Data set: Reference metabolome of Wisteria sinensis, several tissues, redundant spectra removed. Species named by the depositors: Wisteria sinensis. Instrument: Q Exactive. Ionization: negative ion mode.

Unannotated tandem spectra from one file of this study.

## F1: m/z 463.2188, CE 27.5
{59.0125, 10};{71.0125, 7};{85.0281, 2};{89.0232, 5};{101.0233, 6};{113.0233, 3};{165.1276, 8};{183.1383, 100};{184.1418, 5};{227.1284, 9};{253.0928, 8};{463.2185, 63}

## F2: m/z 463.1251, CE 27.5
{59.0125, 9};{71.0126, 2};{93.0335, 4};{95.0126, 4};{107.0128, 3};{109.0283, 3};{123.0077, 4};{125.0235, 6};{137.0234, 2};{149.9949, 70};{151.0029, 11};{165.0184, 2};{193.0134, 2};{213.0549, 2};{249.0614, 2};{355.0670, 100};{356.0706, 5}

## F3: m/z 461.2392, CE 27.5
{55.0175, 5};{57.0332, 5};{58.0046, 3};{59.0125, 55};{69.0332, 4};{71.0125, 100};{72.9917, 6};{73.0281, 35};{75.0075, 2};{83.0125, 22};{85.0282, 44};{87.0074, 6};{89.0231, 20};{95.0126, 6};{97.0283, 5};{99.0075, 15};{101.0231, 71};{103.0388, 9};{113.0232, 34};{119.0338, 8};{125.0233, 9};{143.0339, 9};{145.0494, 2};{159.0289, 9};{161.0445, 65};{162.0477, 2};{163.0603, 7};{205.0343, 4};{205.0705, 4};{247.0820, 3};{287.2221, 2};{315.1808, 44};{316.1843, 3};{461.2390, 30}

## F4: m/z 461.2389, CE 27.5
{57.0332, 3};{59.0125, 19};{61.9869, 2};{69.0331, 2};{71.0125, 13};{73.0282, 3};{85.0282, 7};{89.0231, 2};{99.0075, 3};{101.0232, 9};{111.0806, 5};{113.0232, 5};{161.0443, 3};{165.1275, 47};{166.1307, 2};{183.1382, 100};{184.1409, 5};{209.1177, 11};{225.1127, 2};{227.1282, 22};{251.1131, 5};{257.0807, 3};{461.2392, 59}

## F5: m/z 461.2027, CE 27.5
{59.0125, 15};{71.0125, 7};{78.9577, 3};{81.0333, 2};{83.0490, 2};{85.0282, 2};{89.0232, 5};{97.0283, 7};{101.0232, 6};{109.0647, 31};{110.9842, 2};{113.0232, 3};{121.0646, 2};{135.0805, 4};{142.0262, 2};{152.9948, 2};{161.0445, 2};{163.1118, 19};{181.1229, 6};{207.1019, 100};{208.1054, 5};{225.1125, 63};{226.1165, 4};{253.0924, 20};{275.2016, 2};{293.2120, 16};{299.1497, 2};{461.2019, 52}

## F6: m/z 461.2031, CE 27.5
{59.0125, 79};{71.0125, 18};{72.9918, 6};{73.0282, 5};{75.0074, 18};{85.0283, 12};{87.0074, 6};{89.0231, 10};{91.0175, 3};{93.0333, 4};{99.0073, 5};{101.0232, 12};{109.9995, 4};{113.0232, 7};{119.0336, 4};{123.0076, 5};{125.0596, 4};{135.0075, 4};{161.0444, 7};{167.0340, 17};{179.1069, 6};{187.0391, 4};{203.1066, 8};{211.0392, 6};{221.1178, 35};{227.0343, 11};{239.1276, 6};{255.0296, 45};{256.0360, 11};{283.0246, 45};{284.0323, 100};{285.0366, 9};{298.0471, 7};{299.0558, 91};{300.0598, 7};{401.1756, 5}

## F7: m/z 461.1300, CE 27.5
{59.0125, 14};{65.0383, 9};{67.0176, 4};{71.0125, 10};{73.0282, 4};{85.0282, 4};{89.0231, 4};{97.0282, 2};{101.0234, 4};{103.0389, 2};{109.0283, 100};{110.0316, 3};{125.0231, 4};{135.0077, 8};{153.0183, 96};{154.0216, 3};{461.1300, 25}

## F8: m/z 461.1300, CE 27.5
{59.0125, 12};{65.0383, 7};{67.0176, 3};{71.0125, 9};{73.0282, 4};{85.0282, 6};{89.0228, 4};{101.0231, 5};{108.0204, 17};{109.0283, 100};{110.0315, 2};{119.0335, 3};{123.0073, 2};{125.0232, 6};{135.0075, 8};{137.0232, 3};{152.0105, 28};{153.0183, 100};{154.0221, 2};{461.1297, 83}

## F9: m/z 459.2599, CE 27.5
{59.0125, 100};{69.0332, 2};{71.0125, 17};{73.0281, 5};{83.0125, 2};{85.0282, 6};{89.0231, 9};{99.0075, 2};{101.0232, 10};{113.0233, 10};{119.0339, 4};{143.0340, 4};{161.0445, 3};{399.2364, 5};{417.2477, 5}

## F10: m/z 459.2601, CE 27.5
{59.0125, 100};{71.0125, 7};{73.0282, 2};{85.0282, 4};{89.0231, 4};{101.0232, 6};{101.0596, 2};{113.0233, 3};{161.0446, 2};{399.2371, 3};{417.2479, 5}

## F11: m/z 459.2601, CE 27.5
{59.0125, 100};{71.0125, 14};{73.0282, 5};{83.0127, 2};{85.0282, 5};{89.0231, 7};{101.0232, 8};{113.0233, 10};{125.0232, 3};{149.9951, 6};{151.0026, 3};{161.0445, 3};{168.0055, 2};{399.2384, 7};{417.2492, 7}

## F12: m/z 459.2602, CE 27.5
{59.0125, 100};{71.0125, 7};{85.0283, 4};{101.0232, 3};{113.0233, 7};{161.0447, 3};{399.2386, 5};{417.2495, 3}

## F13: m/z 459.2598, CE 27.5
{59.0125, 100};{71.0125, 6};{73.0281, 2};{85.0282, 2};{89.0231, 2};{101.0232, 4};{113.0232, 2};{399.2382, 2};{417.2484, 2}

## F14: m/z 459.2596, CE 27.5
{59.0125, 100};{71.0125, 29};{73.0282, 4};{83.0126, 3};{85.0279, 8};{89.0231, 34};{101.0231, 23};{113.0233, 15};{119.0337, 18};{121.0287, 2};{143.0338, 4};{149.0453, 2};{161.0445, 6};{179.0548, 8};{291.1970, 6};{399.2398, 4}

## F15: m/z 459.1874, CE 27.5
{59.0125, 100};{71.0126, 3};{89.0231, 3};{137.0235, 3};{357.1554, 2};{399.1656, 4}

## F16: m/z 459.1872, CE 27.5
{59.0125, 100};{69.0333, 7};{71.0125, 38};{73.0282, 57};{83.0125, 14};{85.0282, 8};{87.0072, 3};{89.0231, 12};{95.0126, 3};{97.0287, 2};{101.0231, 56};{108.0205, 2};{113.0234, 12};{119.0336, 5};{121.0284, 8};{125.0235, 3};{131.0341, 3};{143.0337, 3};{149.0443, 5};{152.0107, 3};{161.0444, 9};{185.0076, 3};{193.1228, 7};{231.0396, 3};{284.0316, 3};{285.0394, 12};{300.0269, 3};{373.1868, 9};{415.1965, 32};{416.2011, 4};{453.0226, 2}

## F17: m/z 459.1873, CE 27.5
{57.0332, 5};{59.0125, 14};{69.0332, 2};{71.0125, 17};{72.9918, 4};{75.0075, 13};{85.0282, 21};{87.0075, 6};{89.0233, 3};{95.0126, 5};{99.0076, 9};{111.0805, 3};{113.0233, 22};{165.1276, 20};{175.0241, 2};{183.1383, 100};{184.1414, 5};{205.0711, 3};{209.1178, 6};{227.1283, 11};{249.0611, 3};{415.1972, 51};{416.2006, 5};{459.1871, 43}

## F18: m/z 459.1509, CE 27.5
{59.0125, 25};{68.9969, 2};{69.0333, 2};{71.0125, 15};{72.9918, 7};{73.0281, 3};{75.0074, 10};{83.0125, 2};{85.0282, 13};{87.0074, 4};{89.0232, 4};{93.0331, 2};{95.0127, 3};{95.0489, 3};{96.9590, 4};{99.0076, 6};{101.0230, 3};{109.0284, 2};{113.0232, 13};{117.0183, 2};{137.0597, 5};{165.0912, 100};{166.0941, 4};{231.0506, 2};{249.0611, 77};{250.0642, 3};{459.1499, 45}

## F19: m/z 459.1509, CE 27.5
{59.0125, 5};{65.0383, 8};{67.0176, 3};{71.0126, 4};{71.0489, 6};{109.0283, 90};{117.0546, 35};{135.0077, 9};{153.0184, 100};{154.0221, 2};{161.0812, 4};{459.1506, 15}

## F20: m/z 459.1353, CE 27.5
{59.0124, 9};{71.0124, 6};{73.0281, 41};{85.0282, 5};{89.0231, 5};{99.0075, 6};{101.0234, 4};{113.0232, 4};{116.9273, 2};{117.0182, 100};{118.0214, 2};{118.0495, 4};{179.0555, 4};{341.1078, 6}

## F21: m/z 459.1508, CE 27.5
{59.0125, 19};{71.0125, 12};{71.0488, 4};{72.9916, 2};{73.0281, 4};{85.0282, 10};{89.0232, 4};{93.0334, 3};{95.0122, 4};{101.0232, 4};{108.0204, 65};{109.0283, 52};{113.0234, 7};{117.0545, 17};{121.0287, 3};{123.0077, 3};{135.0439, 4};{137.0602, 3};{151.0389, 4};{152.0105, 77};{153.0183, 36};{161.0804, 3};{163.0386, 3};{165.0194, 2};{165.0908, 9};{181.0500, 4};{195.0654, 3};{249.0606, 5};{267.0721, 5};{297.0612, 5};{315.0730, 14};{339.0514, 4};{387.2027, 5};{415.1241, 16};{416.1290, 3};{459.1506, 100}

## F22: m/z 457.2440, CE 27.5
{59.0125, 100};{71.0125, 23};{73.0281, 12};{83.0127, 4};{85.0282, 9};{87.0072, 3};{89.0232, 6};{101.0232, 15};{113.0231, 7};{119.0336, 2};{127.0751, 4};{131.0337, 3};{161.0447, 7};{177.1275, 11};{203.0552, 5};{221.0659, 6};{235.1700, 4};{263.0774, 3}

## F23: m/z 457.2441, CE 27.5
{59.0125, 100};{71.0125, 2}

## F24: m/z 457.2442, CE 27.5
{59.0125, 100};{69.0332, 4};{71.0125, 27};{73.0282, 27};{83.0125, 7};{85.0282, 5};{89.0231, 12};{99.0078, 2};{101.0232, 30};{113.0232, 10};{119.0340, 6};{122.0602, 3};{125.0235, 2};{143.0340, 3};{149.0448, 2};{161.0446, 8};{179.0555, 2};{186.0187, 11};{218.0452, 16};{305.1275, 2};{395.1970, 3};{397.2213, 3};{415.2334, 5};{439.1866, 10}

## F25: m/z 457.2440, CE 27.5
{59.0125, 100};{69.0332, 3};{71.0125, 10};{73.0281, 5};{83.0125, 3};{85.0281, 4};{89.0231, 4};{99.0074, 4};{101.0232, 7};{113.0233, 5};{421.2076, 3}

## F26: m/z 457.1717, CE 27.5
{55.0176, 2};{59.0125, 20};{71.0125, 29};{73.0282, 12};{83.0125, 4};{85.0282, 10};{89.0231, 8};{95.0125, 2};{99.0075, 17};{101.0232, 17};{113.0233, 13};{121.0649, 4};{130.0864, 4};{143.0340, 3};{148.0520, 100};{149.0592, 5};{159.0293, 3};{161.0446, 26};{163.0755, 82};{164.0788, 4};{191.0553, 3};{413.2408, 5};{457.1710, 32}

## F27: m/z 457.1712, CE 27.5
{57.0332, 7};{59.0125, 71};{69.0331, 7};{71.0125, 41};{72.9917, 12};{73.0282, 10};{75.0074, 27};{83.0125, 5};{85.0282, 43};{87.0075, 15};{89.0232, 9};{95.0126, 10};{95.0489, 8};{97.0280, 3};{99.0075, 19};{99.0436, 3};{101.0232, 10};{103.0021, 3};{113.0232, 47};{115.0020, 4};{117.0181, 5};{129.0178, 3};{135.0437, 3};{163.1118, 11};{175.0238, 5};{181.1225, 32};{185.0077, 4};{186.0189, 10};{218.0451, 14};{225.1127, 21};{249.0612, 9};{253.0507, 5};{413.1811, 24};{414.1825, 3};{439.1910, 7};{457.1697, 100}

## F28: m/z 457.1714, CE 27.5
{59.0125, 25};{71.0125, 14};{73.0282, 8};{85.0282, 6};{89.0231, 9};{93.0333, 2};{99.0075, 14};{101.0232, 9};{106.0651, 8};{113.0233, 6};{119.0127, 4};{121.0284, 3};{147.0080, 4};{149.0235, 10};{149.0436, 4};{150.0549, 6};{152.0105, 2};{161.0450, 4};{163.0392, 4};{164.0470, 13};{165.0182, 2};{173.0448, 2};{175.0027, 32};{179.0701, 4};{190.0264, 84};{191.0296, 5};{191.0550, 6};{194.0452, 2};{205.0499, 100};{206.0534, 6};{223.0607, 27};{224.0639, 2};{415.1599, 4};{442.1490, 2};{457.1712, 66}

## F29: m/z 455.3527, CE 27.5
{407.3314, 1};{455.3526, 100}

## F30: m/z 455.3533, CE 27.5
{455.3529, 100}

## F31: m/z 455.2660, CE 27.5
{63.9611, 13};{68.9969, 8};{79.9560, 5};{81.0333, 10};{91.0542, 5};{93.0335, 3};{93.0699, 2};{95.0126, 17};{95.0490, 7};{107.0492, 17};{108.0208, 3};{109.0282, 6};{119.0492, 19};{121.0284, 5};{121.0650, 11};{122.0363, 8};{123.0444, 5};{133.0642, 6};{135.0442, 100};{136.0479, 4};{137.0598, 29};{143.0891, 3};{147.0442, 17};{150.0311, 3};{150.0675, 5};{163.0392, 5};{179.0169, 4};{180.0245, 9};{182.0580, 8};{212.0142, 13};{293.1578, 7};{294.1657, 31};{295.1710, 3};{326.1557, 83};{327.1587, 8};{455.2655, 5}

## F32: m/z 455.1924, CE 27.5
{55.0176, 3};{59.0125, 13};{69.0333, 100};{71.0125, 4};{85.0281, 3};{95.0125, 2};{97.0283, 23};{99.0076, 27};{113.0232, 2};{141.0184, 9};{185.0085, 77};{186.0120, 2};{203.0187, 2};{269.1755, 4};{285.0402, 6};{455.1942, 6}

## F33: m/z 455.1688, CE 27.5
{59.0125, 11};{69.0331, 4};{71.0126, 2};{78.9577, 41};{96.9684, 3};{101.0231, 2};{134.0362, 2};{152.9948, 50};{165.1275, 25};{171.0054, 8};{178.0262, 2};{183.1382, 84};{184.1415, 5};{185.0082, 3};{209.1175, 2};{227.0319, 4};{227.1282, 36};{228.1319, 2};{233.1182, 5};{245.0421, 2};{363.1222, 3};{437.1584, 3};{455.1681, 100}

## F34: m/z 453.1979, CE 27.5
{58.0046, 3};{59.0125, 100};{69.0333, 5};{71.0125, 36};{72.9918, 6};{73.0281, 19};{75.0074, 6};{83.0124, 3};{85.0282, 12};{87.0075, 5};{89.0231, 36};{96.9588, 7};{101.0232, 45};{103.0389, 14};{108.0204, 3};{109.0282, 3};{113.0232, 9};{115.0390, 3};{119.0338, 17};{125.0233, 4};{131.0338, 9};{137.0234, 3};{143.0339, 13};{145.0498, 4};{161.0442, 4};{163.0603, 70};{165.0183, 24};{179.0556, 6};{180.0414, 15};{191.0552, 3};{195.0657, 43};{205.0709, 22};{247.1176, 5};{265.0944, 8};{393.1760, 38};{394.1806, 4}

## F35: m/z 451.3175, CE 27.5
{59.0125, 100};{62.9628, 4};{78.9577, 5};{80.9734, 4};{81.0333, 4};{83.0489, 14};{96.9590, 2};{357.1736, 2};{387.1847, 2};{391.2962, 35};{392.3000, 5}

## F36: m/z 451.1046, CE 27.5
{59.0125, 7};{69.9275, 2};{71.0125, 4};{85.0284, 4};{93.0334, 3};{108.0204, 4};{109.0284, 25};{123.0441, 12};{133.0285, 7};{134.0367, 3};{135.0443, 3};{147.0444, 4};{151.0393, 6};{152.0104, 5};{161.0234, 7};{173.0446, 2};{177.0184, 24};{189.0185, 49};{190.0261, 11};{191.0340, 11};{191.0550, 4};{201.1484, 2};{203.0346, 5};{216.0059, 8};{217.0137, 33};{218.0199, 4};{219.0294, 13};{231.0293, 12};{275.0912, 3};{276.0961, 3};{277.0988, 5};{289.0708, 2};{341.0664, 100};{342.0693, 9};{354.0945, 3};{451.1029, 24}

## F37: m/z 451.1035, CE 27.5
{59.0125, 5};{71.0126, 3};{85.0283, 2};{93.0334, 2};{109.0283, 21};{123.0441, 11};{133.0285, 4};{134.0365, 2};{135.0444, 2};{147.0441, 3};{151.0390, 6};{161.0237, 8};{162.0312, 2};{163.0390, 2};{177.0185, 25};{187.0399, 2};{189.0185, 44};{190.0261, 10};{191.0342, 8};{191.0551, 5};{203.0341, 4};{216.0056, 7};{217.0136, 26};{218.0195, 3};{219.0294, 11};{231.0297, 8};{281.0450, 3};{289.0721, 3};{299.0563, 5};{341.0663, 100};{342.0695, 8};{451.1028, 19}

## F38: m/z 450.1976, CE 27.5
{59.0125, 8};{61.9870, 100};{71.0125, 4};{85.0283, 3};{89.0231, 3};{93.0332, 2};{101.0232, 2};{173.0446, 2};{191.0554, 8};{192.0588, 3};{390.2104, 5}

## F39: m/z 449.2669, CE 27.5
{78.9577, 15};{110.9841, 10};{167.0107, 14};{185.0211, 2};{281.2484, 100};{282.2519, 8};{449.2668, 19}

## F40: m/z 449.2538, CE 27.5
{59.0125, 11};{78.9577, 5};{133.0284, 20};{134.0367, 6};{135.0441, 33};{137.0236, 3};{152.9948, 8};{161.0235, 100};{162.0269, 6};{179.0342, 10};{287.2224, 10};{431.2449, 4};{449.2545, 66}
